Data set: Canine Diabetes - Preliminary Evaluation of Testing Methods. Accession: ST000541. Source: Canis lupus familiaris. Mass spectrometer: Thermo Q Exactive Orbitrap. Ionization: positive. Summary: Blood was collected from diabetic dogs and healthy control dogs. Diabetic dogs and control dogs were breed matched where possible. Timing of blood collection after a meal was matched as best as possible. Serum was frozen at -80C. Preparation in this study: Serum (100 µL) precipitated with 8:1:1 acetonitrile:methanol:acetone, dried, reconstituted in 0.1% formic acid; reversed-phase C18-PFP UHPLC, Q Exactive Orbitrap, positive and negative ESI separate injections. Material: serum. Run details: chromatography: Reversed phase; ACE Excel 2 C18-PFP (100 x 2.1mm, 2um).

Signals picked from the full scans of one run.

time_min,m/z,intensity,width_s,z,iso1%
9.43,267.1196,2.2e5,3,1,17
9.44,384.2944,1.8e5,5,1,25
9.45,198.1484,1.6e5,2,-,-
9.45,216.1589,2.6e5,2,1,13
9.45,83.5168,1.9e5,1,-,-
9.46,90.5067,2.7e5,4,-,-
9.46,389.2500,1.6e5,5,-,-
9.46,89.5066,1.3e6,2,-,-
9.46,345.2262,4.2e5,2,1,23
9.46,212.6035,2.2e5,4,-,-
9.47,82.0221,6.1e5,6,-,-
9.47,83.5168,2.1e5,2,-,-
9.47,239.1247,2.9e5,5,1,11
9.47,79.0178,2.4e5,4,-,-
9.50,82.5371,3.9e5,7,-,-
9.50,327.2155,2.6e5,4,-,-
9.51,83.5168,2.1e5,2,-,-
9.52,95.0437,2.5e5,3,-,-
9.52,90.5067,2.4e5,3,-,-
9.52,79.0178,2.4e5,2,-,-
9.52,83.5168,2.2e5,2,-,-
9.54,218.2109,3.3e5,2,1,15
9.55,194.0807,5.8e5,2,1,12
9.55,73.5316,1.5e5,3,-,-
9.56,273.1378,9.9e5,3,1,23
9.56,102.0068,2.8e5,7,-,-
9.56,90.5067,2.5e5,2,-,-
9.57,83.5168,2.2e5,1,-,-
9.57,82.0221,5.7e5,4,-,-
9.57,201.1116,1.7e5,2,-,-
9.58,82.5371,4.0e5,2,-,-
9.59,83.5169,2.6e5,5,-,-
9.59,79.0178,2.6e5,4,-,-
9.62,82.5371,3.3e5,2,-,-
9.62,330.2265,3.1e5,2,1,22
9.62,82.0221,5.7e5,3,-,-
9.62,248.0733,1.5e5,2,-,-
9.63,345.2264,2.1e5,2,-,-
9.63,79.0178,2.7e5,3,-,-
9.66,82.5371,3.6e5,2,-,-
9.66,95.0438,2.6e5,3,-,-
9.68,82.5371,3.5e5,2,-,-
9.68,82.0221,6.6e5,4,-,-
9.68,103.0314,4.4e5,226,-,-
9.68,95.0438,2.6e5,4,-,-
9.69,295.1509,3.0e5,2,1,20
9.69,73.5316,1.6e5,1,-,-
9.69,255.1563,2.3e5,4,-,-
9.70,233.1742,3.1e5,3,1,12
9.70,79.0178,2.4e5,2,-,-
9.71,99.0138,2.6e5,50,-,-
9.71,103.0365,2.3e5,205,-,-
9.71,147.0620,2.9e5,14,-,-
9.72,160.0753,2.2e5,2,-,-
9.72,82.5371,3.4e5,4,-,-
9.72,146.0598,5.7e5,2,-,-
9.73,272.1308,2.7e5,2,1,22
9.73,83.5168,2.2e5,1,-,-
9.74,141.1271,1.9e5,4,-,-
9.75,135.0802,2.9e5,2,-,-
9.76,82.0221,5.8e5,3,-,-
9.76,149.0594,2.4e5,2,-,-
9.76,211.0959,2.2e5,2,-,-
9.76,79.0178,2.5e5,5,-,-
9.77,102.0073,2.9e5,5,-,-
9.77,82.5371,3.5e5,3,-,-
9.78,193.9732,1.8e5,88,-,-
9.79,83.5168,2.1e5,3,-,-
9.81,89.5066,1.3e6,1,-,-
9.81,295.1509,1.8e5,3,1,19
9.82,83.5168,2.4e5,2,-,-
9.82,82.5371,3.3e5,2,-,-
9.84,89.5066,1.3e6,1,-,-
9.84,82.5371,3.2e5,3,-,-
9.85,162.0673,3.7e5,2,2,17
9.85,185.1165,2.5e5,3,1,11
9.85,203.1273,1.7e5,2,-,-
9.86,130.0650,4.8e5,2,1,12
9.87,83.5169,2.0e5,3,-,-
9.87,327.2157,2.6e5,2,1,23
9.88,216.1590,3.0e5,2,1,13
9.88,363.2157,2.3e5,2,1,25
9.89,82.5371,3.1e5,4,-,-
9.90,102.0072,3.1e5,9,-,-
9.90,88.0757,2.6e5,150,-,-
9.90,83.5169,2.2e5,2,-,-
9.91,82.0221,6.1e5,3,-,-
9.91,442.3365,2.0e5,5,1,26
9.91,104.5318,1.6e5,212,-,-
9.92,83.5168,2.3e5,2,-,-
9.93,223.1686,3.7e5,4,-,-
9.93,82.0220,6.2e5,1,-,-
9.93,327.2156,2.9e5,2,1,17
9.94,91.5044,1.6e5,6,-,-
9.94,82.5371,3.2e5,1,-,-
9.95,82.0221,6.0e5,2,-,-
9.95,220.1326,1.6e5,2,-,-
9.96,222.1459,2.8e5,9,1,17
9.96,90.5068,3.7e5,24,-,-
9.96,82.5371,3.3e5,1,-,-
